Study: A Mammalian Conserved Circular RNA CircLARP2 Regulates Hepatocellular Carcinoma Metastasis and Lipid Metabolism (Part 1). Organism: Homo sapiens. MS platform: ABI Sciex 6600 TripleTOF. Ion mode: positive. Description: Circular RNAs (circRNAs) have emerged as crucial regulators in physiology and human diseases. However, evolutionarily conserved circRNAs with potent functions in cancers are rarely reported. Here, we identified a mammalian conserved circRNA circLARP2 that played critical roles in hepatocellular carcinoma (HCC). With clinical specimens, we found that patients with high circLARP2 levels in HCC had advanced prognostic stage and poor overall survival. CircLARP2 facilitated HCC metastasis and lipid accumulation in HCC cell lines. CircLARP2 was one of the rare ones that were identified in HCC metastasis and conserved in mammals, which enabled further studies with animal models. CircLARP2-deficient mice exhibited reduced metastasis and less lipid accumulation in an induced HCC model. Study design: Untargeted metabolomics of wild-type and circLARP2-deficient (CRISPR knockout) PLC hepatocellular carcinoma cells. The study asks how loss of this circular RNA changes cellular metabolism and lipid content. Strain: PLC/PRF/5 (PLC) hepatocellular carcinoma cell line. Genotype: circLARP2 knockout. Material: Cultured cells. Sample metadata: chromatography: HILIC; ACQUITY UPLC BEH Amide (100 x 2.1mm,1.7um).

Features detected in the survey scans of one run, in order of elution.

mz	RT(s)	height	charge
124.024	280	2.9e3	-
393.047	280	2.1e3	-
349.071	281	4.2e3	1
188.174	281	4.1e3	-
72.080	281	3.4e3	-
355.156	281	2.5e3	-
175.118	281	5.5e3	1
233.172	281	2.2e3	-
263.145	282	2.6e3	-
566.120	282	2.5e3	-
184.056	283	1.8e4	1
361.088	283	1.1e4	1
383.070	283	7.2e3	-
405.061	283	1.2e4	1
166.047	283	1.0e4	1
389.088	283	6.2e3	-
588.109	283	4.1e3	1
399.047	283	4.1e3	1
146.164	283	3.7e3	-
463.019	283	2.7e3	-
582.091	283	2.5e3	-
572.137	283	2.4e3	-
200.029	284	9.3e3	-
494.969	284	3.9e3	-
282.025	284	2.4e3	-
604.084	285	8.2e3	-
423.032	285	3.4e3	-
519.013	286	1.6e4	-
536.983	286	1.5e4	-
424.993	286	1.1e4	-
522.967	286	9.8e3	-
535.987	286	8.5e3	-
319.987	286	7.9e3	-
632.958	286	7.3e3	-
243.915	286	4.4e3	-
505.010	286	4.0e3	-
524.966	286	3.9e3	-
241.992	286	3.1e3	-
493.949	286	3.0e3	-
205.961	286	2.1e3	-
208.014	286	9.8e3	-
178.872	286	9.2e3	-
711.892	286	8.8e3	1
403.964	286	5.0e3	-
166.950	286	4.4e3	-
473.875	286	3.5e3	-
294.929	286	3.1e3	-
278.951	286	3.0e3	-
157.975	286	2.8e3	-
94.928	286	2.8e3	-
376.927	286	2.5e3	-
411.893	286	2.2e3	-
531.912	287	1.8e4	1
323.945	287	1.1e4	-
290.880	287	1.0e4	-
208.012	287	1.0e4	-
392.903	287	1.0e4	-
421.921	287	9.7e3	-
192.905	287	7.8e3	-
310.845	287	7.5e3	-
504.801	287	6.9e3	-
617.874	287	6.6e3	1
112.894	287	6.2e3	-
515.944	287	5.8e3	-
506.796	287	5.4e3	-
292.880	287	4.8e3	-
633.891	287	3.9e3	-
423.915	287	3.6e3	-
437.936	287	3.4e3	-
697.901	287	3.1e3	-
394.903	287	2.9e3	-
703.822	287	2.9e3	-
114.892	287	2.8e3	-
362.902	287	2.6e3	-
558.855	287	2.6e3	-
699.888	287	2.5e3	-
764.730	288	1.2e4	1
602.775	288	1.1e4	1
372.828	288	1.0e4	-
568.780	288	9.5e3	1
470.803	288	8.5e3	1
308.846	288	8.0e3	-
715.848	288	7.4e3	1
731.864	288	7.3e3	-
584.810	288	4.7e3	-
374.824	288	4.2e3	-
210.871	288	3.8e3	-
586.810	288	3.6e3	-
768.732	288	3.4e3	-
923.817	288	3.4e3	-
700.748	288	2.8e3	-
519.895	288	2.7e3	-
588.852	288	2.6e3	-
662.790	288	2.4e3	-
670.757	288	2.2e3	-
1021.795	288	2.0e3	-
666.754	288	1.4e4	1
960.682	288	7.7e3	1
862.706	288	7.4e3	1
825.840	288	4.2e3	1
1156.650	288	4.0e3	-
656.829	288	2.9e3	-
925.822	288	2.6e3	-
866.707	288	2.2e3	-
798.727	288	2.1e3	-
728.795	289	1.5e4	-
826.765	289	1.2e4	1
1116.703	289	9.2e3	1
234.192	289	8.6e3	-
924.743	289	8.3e3	1
433.875	289	6.2e3	-
331.862	289	5.8e3	-
1058.663	289	5.5e3	-
1158.636	289	4.5e3	1
1060.663	289	4.4e3	1
194.904	289	2.2e3	-
318.876	289	2.2e3	-
702.752	289	2.0e3	-
1020.726	290	1.7e4	1
434.864	290	1.2e4	-
1118.698	290	1.1e4	1
305.991	290	4.0e3	-
1042.694	290	3.3e3	-
338.889	290	2.8e3	-
236.183	290	2.8e3	-
1140.663	290	2.7e3	-
848.732	290	2.3e3	-
1002.750	290	1.2e4	-
140.934	290	6.0e3	-
908.777	290	5.1e3	-
650.781	290	4.8e3	-
944.716	290	4.4e3	-
1198.708	290	3.5e3	-
846.735	290	3.4e3	-
1044.680	290	2.1e3	-
585.901	291	1.8e4	-
986.778	291	1.5e4	-
516.869	291	1.4e4	-
1004.752	291	1.2e4	1
587.902	291	1.2e4	-
487.928	291	8.6e3	-
712.823	291	7.6e3	-
1100.734	291	7.1e3	1
140.937	291	6.1e3	-
1086.759	291	5.8e3	-
489.924	291	3.5e3	-
1103.731	291	3.2e3	1
652.781	291	2.9e3	-
732.785	291	2.7e3	-
781.849	291	2.7e3	-
453.942	292	1.9e4	-
589.877	292	1.8e4	-
970.803	292	9.6e3	-
293.970	292	9.2e3	-
355.965	292	9.1e3	-
988.781	292	7.8e3	-
418.891	292	7.5e3	-
591.873	292	7.2e3	-
491.899	292	6.9e3	-
1084.753	292	6.2e3	-
696.850	292	5.6e3	-
889.800	292	4.3e3	-
634.811	292	3.3e3	-
552.804	292	3.1e3	-
315.935	292	2.8e3	-
405.946	292	2.6e3	-
454.833	292	2.4e3	-
872.831	292	1.8e4	-
571.926	292	1.4e4	-
598.871	292	1.3e4	-
954.832	292	1.2e4	-
874.823	292	1.2e4	-
475.925	292	1.1e4	-
890.799	292	9.4e3	-
655.902	292	8.6e3	-
320.918	292	8.5e3	-
500.893	292	8.5e3	-
575.899	292	8.3e3	-
972.803	292	7.4e3	-
715.921	292	6.6e3	-
297.946	292	6.3e3	-
136.520	292	4.6e3	-
751.904	292	4.4e3	-
274.909	292	4.1e3	-
340.876	292	3.4e3	-
597.938	292	2.3e3	-
536.833	292	2.2e3	-
856.852	293	1.9e4	1
455.975	293	1.8e4	-
136.074	293	1.7e4	-
459.950	293	1.4e4	-
555.951	293	1.4e4	-
733.934	293	1.4e4	-
279.975	293	1.1e4	-
639.925	293	9.0e3	-
699.953	293	8.3e3	-
377.948	293	7.8e3	-
582.896	293	7.8e3	-
457.977	293	5.6e3	-
160.900	293	4.4e3	-
